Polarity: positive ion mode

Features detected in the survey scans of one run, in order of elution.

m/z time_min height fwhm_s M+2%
1043.988 10.30 1.6e1 4 -
368.142 10.31 6.6e1 8 -
575.258 10.31 2.0e1 5 -
722.413 10.31 1.3e1 6 -
731.783 10.31 1.3e1 4 -
732.276 10.32 4.3e1 11 -
139.984 10.32 2.8e1 5 -
157.999 10.32 2.2e1 5 -
568.223 10.32 2.2e1 8 -
253.217 10.32 1.6e1 6 -
1043.478 10.32 2.0e1 7 -
111.517 10.32 1.8e1 3 -
1044.004 10.32 1.3e1 5 -
701.330 10.33 5.2e1 8 -
367.647 10.33 4.6e1 11 -
571.227 10.33 3.5e1 7 -
702.324 10.33 3.3e1 5 -
366.642 10.33 2.9e1 10 -
139.988 10.33 2.7e1 4 -
336.260 10.33 2.7e1 4 -
678.367 10.33 2.6e1 4 -
376.300 10.34 2.6e1 6 -
661.358 10.34 2.2e1 2 -
707.312 10.34 1.9e1 4 -
499.306 10.34 1.7e1 4 -
112.517 10.34 1.3e1 9 -
381.257 10.35 5.9e1 11 -
696.387 10.35 3.1e1 5 -
733.281 10.35 3.0e1 4 -
779.284 10.35 2.0e1 3 -
151.095 10.35 1.8e1 9 -
347.293 10.35 1.3e1 3 -
704.816 10.37 3.0e1 10 -
243.206 10.37 2.9e1 4 -
474.246 10.37 1.9e1 5 -
677.360 10.38 6.2e1 3 -
405.334 10.38 3.1e1 11 -
135.120 10.38 1.7e1 3 -
702.340 10.38 1.9e1 4 -
365.642 10.39 1.6e1 5 -
111.517 10.43 2.1e1 9 -
154.991 10.43 1.6e1 5 -
141.958 10.43 4.5e1 8 -
128.952 10.43 4.4e1 9 -
412.199 10.44 3.2e1 5 -
478.276 10.44 2.0e1 4 -
141.961 10.46 3.7e1 3 -
113.963 10.47 5.1e1 50 -
140.996 10.48 1.4e1 3 -
241.883 10.48 1.3e1 7 -
521.268 10.49 6.3e1 6 -
492.262 10.49 5.6e1 8 -
452.228 10.49 3.1e1 4 -
139.986 10.50 2.5e1 8 -
112.515 10.52 1.6e1 18 -
521.273 10.53 7.3e1 5 -
111.982 10.53 2.3e1 5 -
480.308 10.53 1.5e1 6 -
366.139 10.54 3.2e1 8 -
568.226 10.54 1.4e1 4 -
625.797 10.54 1.3e1 4 -
128.953 10.54 3.1e1 6 -
715.311 10.54 2.8e1 7 -
651.236 10.54 1.9e1 3 -
141.957 10.55 4.6e1 5 -
704.810 10.55 3.5e1 5 -
673.295 10.55 1.8e1 7 -
722.427 10.56 3.1e1 5 -
734.276 10.56 1.8e1 3 -
728.277 10.56 1.5e1 4 -
497.300 10.57 7.2e1 10 -
426.255 10.57 1.5e1 4 -
705.316 10.58 7.3e1 9 -
701.327 10.58 7.1e1 11 -
704.309 10.58 5.5e1 7 -
707.307 10.58 2.2e1 5 -
573.222 10.58 1.5e1 6 -
368.142 10.59 4.7e1 11 -
115.963 10.59 2.6e1 14 -
415.202 10.59 1.7e1 4 -
275.199 10.59 1.6e1 2 -
515.311 10.60 5.6e1 11 -
732.287 10.60 5.6e1 7 -
677.368 10.60 4.2e1 8 -
367.138 10.61 7.1e1 6 -
243.205 10.61 4.0e1 4 -
309.202 10.61 2.5e1 8 -
128.948 10.62 2.7e1 5 -
596.284 10.62 2.5e1 5 -
286.116 10.62 1.8e1 6 -
336.259 10.63 4.3e1 7 -
660.347 10.63 1.8e1 4 -
732.274 10.64 4.2e1 4 -
366.145 10.64 3.3e1 4 -
478.273 10.64 3.2e1 8 -
293.210 10.64 2.8e1 8 -
355.269 10.64 2.5e1 4 -
708.400 10.65 3.9e1 5 -
696.385 10.65 3.3e1 5 -
659.353 10.65 5.0e1 3 -
